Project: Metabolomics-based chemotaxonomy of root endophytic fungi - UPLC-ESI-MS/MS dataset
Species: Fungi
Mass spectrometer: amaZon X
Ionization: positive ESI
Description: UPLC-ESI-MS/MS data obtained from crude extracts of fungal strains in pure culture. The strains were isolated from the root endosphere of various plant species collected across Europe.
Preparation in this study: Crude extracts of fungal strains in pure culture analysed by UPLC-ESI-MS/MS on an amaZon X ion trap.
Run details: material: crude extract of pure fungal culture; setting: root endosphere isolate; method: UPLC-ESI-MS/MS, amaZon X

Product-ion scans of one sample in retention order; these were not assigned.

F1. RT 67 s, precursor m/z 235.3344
109.0403:6 119.1248:22 131.1359:22 133.1648:14 144.1097:6 147.1277:19 157.0965:49 158.0427:7 159.1078:100 161.1048:17 175.1188:58 176.1457:28 177.0764:6 179.0550:7 179.2280:7 185.0823:41 189.1049:78 189.9010:12 191.1376:62 193.1117:37 203.1254:50 203.9994:19 205.0549:20 207.0709:23 216.0501:17 217.1034:33 218.9611:22 220.0507:8

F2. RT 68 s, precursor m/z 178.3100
158.9406:100 160.9195:8 166.0389:5

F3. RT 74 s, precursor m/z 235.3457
119.1402:13 131.0796:29 133.1009:9 139.0035:10 144.1164:13 147.0706:45 157.1354:37 159.1029:100 161.0534:10 163.1020:10 173.0668:10 175.1121:69 176.0830:32 179.0771:26 185.0748:49 189.1101:66 189.8784:8 191.1509:61 193.1523:29 203.0601:30 205.0176:27 206.0125:9 206.9962:33 207.1318:9 215.0389:13 217.0863:24 218.9827:22 223.9653:10

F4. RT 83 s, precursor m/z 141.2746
111.1374:100 117.6806:83

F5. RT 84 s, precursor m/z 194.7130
132.9591:32 133.8958:62 175.0125:100 176.0896:47 185.8030:83 189.2106:48 190.0825:40

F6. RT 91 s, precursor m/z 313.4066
109.0988:80 110.0020:21 125.1269:26 137.1061:23 179.0245:32 187.1387:35 213.2094:29 220.0183:43 227.1006:21 239.0939:36 252.0613:27 254.2403:37 257.2502:92 265.9492:29 266.9768:36 269.0341:34 269.8978:26 277.1093:33 284.2197:38 294.1953:35 294.8540:78 295.0481:62 296.2620:100 296.9948:28 305.0405:50

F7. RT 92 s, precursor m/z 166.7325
123.9907:42 146.9189:100 147.1245:31 157.0843:56

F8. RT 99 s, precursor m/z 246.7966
107.0960:24 120.0539:32 147.0740:7 149.0960:7 154.0215:6 158.1129:8 163.0525:19 165.0132:7 172.9615:12 176.1057:12 177.0847:8 185.1026:9 199.0778:9 200.1170:6 203.1428:7 209.1285:18 217.0833:100 218.1502:24 223.8213:9 227.0268:48 228.1238:26 229.0353:16 236.1136:8 237.8510:10

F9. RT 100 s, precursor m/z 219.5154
136.8980:43 147.1780:30 148.0219:46 161.9906:31 172.0842:29 187.1780:29 190.0843:28 191.2429:45 193.1336:43 194.9594:45 200.1782:50 201.0891:100 202.9222:52 207.0216:34 217.0221:57

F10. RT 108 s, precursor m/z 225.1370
120.9693:8 137.0435:10 163.0528:5 164.9906:4 167.2093:4 176.8657:5 179.0947:6 181.0464:31 182.0512:5 205.1021:15 207.0243:100

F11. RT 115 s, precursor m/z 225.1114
131.0902:7 137.1771:13 165.0213:4 166.0219:11 177.1142:13 179.0155:10 181.0094:26 182.2197:9 194.9068:5 205.0152:13 206.1481:6 206.9997:100 214.8342:5 220.9594:8

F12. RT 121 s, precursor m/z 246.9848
135.0786:14 147.1935:13 165.0195:13 169.0205:15 172.9994:11 175.0599:12 184.9286:13 189.1386:12 190.7715:11 199.1340:12 200.1707:12 201.0961:31 203.0549:11 209.0852:13 214.1156:22 217.0753:100 218.0530:15 219.0187:42 220.7643:19 227.0745:34 228.0603:21 228.2694:13 229.0792:19 235.9144:18 244.1179:16

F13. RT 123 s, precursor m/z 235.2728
117.0868:12 119.0777:9 129.0854:10 131.1083:15 139.0603:9 144.0219:10 147.1124:30 151.1019:10 157.0995:38 159.1133:100 161.0237:13 162.1563:18 165.0684:16 173.1253:9 175.0851:62 176.0831:26 177.1134:14 179.0341:22 185.0442:57 189.1125:67 189.9523:19 191.0969:74 193.0747:43 203.0737:62 205.0792:13 207.0463:36 217.1056:20 219.0484:26

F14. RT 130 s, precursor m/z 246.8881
120.0712:72 133.0630:16 144.0615:12 152.9280:13 172.9984:14 174.1117:17 175.0959:18 181.1216:16 199.1198:10 200.1079:13 206.9712:11 217.0407:100 217.1973:14 218.0574:24 218.9804:22 224.0854:10 227.0370:58 228.1482:19 229.0643:21 236.1473:13

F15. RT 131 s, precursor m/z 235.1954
131.1019:13 133.1286:22 139.0412:10 144.1676:21 147.0705:32 151.1232:17 157.1124:33 159.1064:96 161.0577:18 163.0244:12 165.0975:13 173.1203:11 175.0977:70 176.0899:33 179.0789:11 185.0840:42 189.1225:69 191.1263:100 193.0847:40 201.0731:11 202.0948:11 203.0769:51 203.8614:9 205.0212:11 207.0085:48 215.0928:9 217.1298:27 219.0416:30

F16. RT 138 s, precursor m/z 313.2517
109.1291:65 125.0752:40 137.0538:37 182.9526:37 191.0963:27 205.2011:37 211.2501:27 219.0033:72 236.0694:87 237.1541:52 257.1014:90 257.2649:39 265.0703:33 266.8762:30 273.0539:52 277.1094:44 280.0987:29 281.0675:29 283.9380:30 285.8060:57 293.0645:70 294.0486:47 295.0772:100 296.0264:38 296.7735:42 296.9732:33 299.8966:33 303.1146:38

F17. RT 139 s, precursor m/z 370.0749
176.1781:5 229.0962:9 235.9732:16 257.0779:5 259.0561:5 267.9722:6 285.8081:5 293.9706:6 299.9391:5 304.0182:7 307.0662:32 307.2370:9 307.9988:10 308.9579:7 310.9904:5 316.0635:6 324.1072:27 325.0297:7 326.0707:5 334.0447:29 339.9601:9 341.8053:5 345.6956:5 350.0479:42 351.0939:48 352.0509:100 353.0095:24 358.9442:11

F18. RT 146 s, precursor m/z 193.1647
149.1157:19 165.0073:100

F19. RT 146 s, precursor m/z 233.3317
189.0048:8 190.9498:100

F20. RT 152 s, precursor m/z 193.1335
165.0146:100 175.1156:11

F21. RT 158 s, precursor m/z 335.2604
123.0524:65 124.0722:8 151.0174:11 165.0495:10 169.0789:13 193.0368:82 193.9959:12 211.0328:100 211.9949:11 313.9922:24

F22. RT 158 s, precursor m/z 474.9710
326.0031:6 340.0969:4 368.0004:39 368.9980:7 386.0193:31 387.0247:9 387.9842:6 389.0138:19 389.9106:4 391.0057:6 394.0119:5 412.0027:68 412.9954:54 414.0762:11 415.0016:36 415.9697:4 430.0314:36 431.0352:21 432.0336:8 432.9659:37 438.9640:17 439.9741:4 454.9776:9 455.9586:59 456.9521:100 457.9841:29 458.9899:5

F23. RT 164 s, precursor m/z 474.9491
248.9780:7 325.9498:6 368.0154:22 369.0906:7 386.0166:21 387.0406:8 388.9640:12 389.9827:5 391.0841:5 411.9783:66 413.0470:43 414.0154:17 414.9933:19 430.0196:39 431.0085:13 431.9943:5 432.9630:13 433.9587:5 439.0235:7 454.9744:4 455.9836:42 456.9838:100 458.0616:15 458.9558:5

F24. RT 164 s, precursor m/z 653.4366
355.1608:7 399.0409:84 400.0052:23 400.9635:8 425.0436:12 426.0912:10 441.8738:7 443.0776:100 444.0847:39 445.0524:16 461.8133:11 462.1664:11 462.6606:10 463.0299:9 463.2713:9 463.7132:11 464.1077:14 464.6723:8 465.0116:8 469.8815:8 470.2548:9 490.8633:7 510.5164:6 510.9872:19 511.3867:57 511.8991:8 512.7555:15 548.7975:8

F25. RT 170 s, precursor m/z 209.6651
123.0982:93 150.1138:18 151.1616:29 167.1465:16 168.9590:32 181.0222:27 189.0668:27 190.0530:20 191.1461:23 193.0187:100 207.9883:19

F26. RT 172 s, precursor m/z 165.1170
117.0889:54 154.3047:42 163.0219:100

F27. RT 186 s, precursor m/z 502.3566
277.0622:9 279.0074:10 422.9134:7 436.0660:9 436.9741:14 438.0747:9 440.9900:8 443.0388:21 444.0419:7 447.9974:5 450.9835:48 451.9831:20 453.8793:6 456.0378:6 465.9548:16 466.9700:30 467.9824:14 469.0300:28 469.9933:16 471.0045:8 474.0197:22 475.0085:7 482.9647:16 484.0095:60 484.9834:100 485.9803:25 486.9927:26 487.9327:8

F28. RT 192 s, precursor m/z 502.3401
246.9980:20 277.0355:100 278.0309:10 280.0527:7 408.9676:5 411.0649:6 439.0064:9 441.0170:8 442.9660:6 450.9324:6 455.0060:8 455.9784:10 457.9806:10 465.0526:7 465.8794:6 466.0806:8 466.9850:12 468.9454:10 469.9253:7 470.9390:7 474.1203:6 482.9753:19 483.9951:19 484.2418:9 484.7353:10 485.0117:36 486.0226:14 487.0255:6

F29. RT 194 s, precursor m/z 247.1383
105.0391:19 120.1577:58 131.0170:12 161.1386:14 172.9480:12 181.0307:23 183.0219:19 185.1286:22 199.1012:22 199.8357:14 207.0550:13 209.1489:11 214.0831:21 217.0346:100 218.1087:19 218.9801:42 221.8713:13 224.0672:12 227.0407:31 228.1066:30 229.0157:16 230.9733:16 237.8371:20

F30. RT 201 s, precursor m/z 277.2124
109.1375:31 145.0843:44 159.0703:70 189.1960:66 191.1156:58 193.0115:91 199.0529:20 219.0694:21 222.9593:38 227.9903:64 232.0699:79 234.9609:38 237.9907:63 241.0817:24 246.9969:81 250.9593:90 252.0218:44 257.0370:31 258.1296:68 259.0790:100 261.0579:31 264.0219:40 265.8084:49 266.0241:35 273.1221:40 275.3041:22

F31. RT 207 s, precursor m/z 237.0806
131.0840:5 147.0726:10 151.1661:5 157.0715:6 159.1151:36 161.0444:7 162.0934:5 165.1112:4 175.0587:23 176.1140:21 177.1698:6 179.1380:5 185.1121:13 189.1132:34 190.0232:4 191.1216:31 193.0105:100 195.0886:17 203.0799:16 207.0484:19 217.1010:26 218.0435:12 219.0530:56

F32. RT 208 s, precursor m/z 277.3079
193.1070:10 203.0691:7 208.1156:11 217.2303:15 219.0378:15 220.0314:17 231.0316:100 232.0369:10 232.9894:6 233.9661:6 234.9912:15 235.8654:7 238.9867:5 245.1467:8 246.9706:9 248.0168:20 248.8139:5 256.7352:6 257.0272:10 258.0687:16 259.0213:37 264.7136:15

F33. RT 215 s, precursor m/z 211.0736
120.9591:5 136.0548:6 149.1772:6 151.0090:17 167.0093:5 179.0694:5 181.0892:21 186.0845:6 191.0172:26 191.9857:9 193.0239:100

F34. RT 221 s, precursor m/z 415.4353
371.0595:11 373.0622:9 387.0572:17 396.9997:100 398.0010:30 399.0367:9

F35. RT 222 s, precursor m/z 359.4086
134.0795:4 150.0579:5 152.1263:5 208.0035:100 208.9942:12 210.0708:7 340.0642:4 341.0290:17 341.3342:8 342.0220:7

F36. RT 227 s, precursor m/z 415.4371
371.0281:8 385.0541:4 387.0301:17 397.0304:100 398.0077:24 399.0087:8

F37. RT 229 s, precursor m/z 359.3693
208.0523:31 209.0280:6 210.0327:4 220.9208:4 293.0222:4 298.9652:7 312.0348:6 313.2098:4 314.0768:12 323.1476:6 327.0114:5 330.9984:5 340.0629:22 341.0557:100 342.1233:11 357.1461:5

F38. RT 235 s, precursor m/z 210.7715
108.0493:9 119.1381:6 131.0491:19 166.9756:17 177.0837:11 178.1469:10 180.0447:64 181.0843:31 186.0531:5 190.0532:6 191.1268:15 192.9864:100 193.9588:4 210.7749:9

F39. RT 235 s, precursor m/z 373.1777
285.0550:5 299.0111:8 313.0422:21 314.0189:6 327.0701:10 329.1161:7 330.0607:19 331.0359:100 332.0160:16 341.0491:20 341.9734:7 345.0913:10 354.1282:4 355.0342:41 356.0468:11 357.9880:13

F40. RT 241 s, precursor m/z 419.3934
383.0527:100 384.0229:29 401.0345:60 402.0315:14

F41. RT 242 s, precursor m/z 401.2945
355.0287:5 357.0412:4 359.0262:7 383.0181:100 384.0181:17

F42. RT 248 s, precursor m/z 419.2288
373.0441:9 374.0586:4 383.0532:51 384.0510:9 399.0453:16 400.0668:7 401.0365:100 402.0464:19

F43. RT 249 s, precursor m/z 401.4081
193.0094:5 339.0682:17 341.0135:10 343.0087:17 353.0591:5 355.0501:7 356.0606:5 356.9942:14 357.9802:5 359.0258:87 360.0397:19 361.0961:6 367.0546:17 370.0315:14 371.0251:6 373.0261:19 375.0840:6 383.0380:100 384.0594:22 385.0410:31 385.9614:8

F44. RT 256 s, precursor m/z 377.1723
253.2648:5 290.9648:12 299.9050:5 315.0201:86 316.0415:18 329.0651:4 333.0358:100 334.0179:22 335.0551:17 349.1000:7 357.0453:10 359.0198:36 360.0861:9

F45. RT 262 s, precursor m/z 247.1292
203.0223:17 204.9903:100

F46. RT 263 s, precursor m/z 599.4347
225.0470:15 375.0273:20 376.9383:14 385.0100:17 404.9892:11 409.0548:12 470.9942:14 484.0218:13 486.1034:16 486.5373:11 486.9501:68 487.4945:19 488.0500:23 492.9832:13 502.0108:100 511.1537:40 533.6273:11 534.9682:14 537.1937:18 545.0063:20 554.0450:11 555.0444:31 557.0592:21 563.0384:29 580.0382:62 581.0043:28 583.1331:11 589.8481:12

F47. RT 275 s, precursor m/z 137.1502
116.7731:100

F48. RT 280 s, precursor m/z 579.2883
369.0548:8 371.0642:8 383.0255:9 385.0740:20 386.0632:4 517.0880:8 518.0648:5 533.0636:7 535.0557:34 536.0488:10 551.0520:8 561.0159:100 562.0374:37 563.0182:8

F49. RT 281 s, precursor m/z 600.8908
341.0019:13 343.1677:13 347.0240:21 368.9765:19 385.0714:59 396.1547:16 401.0154:21 427.0444:17 446.0218:14 470.0218:15 478.9724:24 496.8621:13 517.0586:15 529.9595:13 535.0622:21 537.1234:20 545.0403:15 554.9707:14 562.9573:39 563.6578:19 567.8799:16 571.0450:22 580.9988:100 582.0476:57 583.0747:78 585.9587:32 591.9497:21 599.2350:66

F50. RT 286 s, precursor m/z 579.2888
351.0268:5 369.0500:18 370.0495:5 371.0009:8 383.0616:10 384.0953:6 385.0986:26 386.0557:6 387.0960:6 503.0761:6 505.0183:6 517.0481:19 518.0553:5 519.0834:8 521.1046:11 529.0576:12 530.0515:5 533.0316:9 533.9591:5 535.0664:39 536.0953:12 537.0828:10 543.0203:9 551.0284:13 560.0206:27 561.0227:100 562.0276:38 562.9890:22

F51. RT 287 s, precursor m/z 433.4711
203.0126:7 207.0497:7 209.0076:100 210.0283:7 357.0153:10 384.9816:6 401.0540:36 402.0303:6 403.0519:8 415.0755:31 416.0525:6
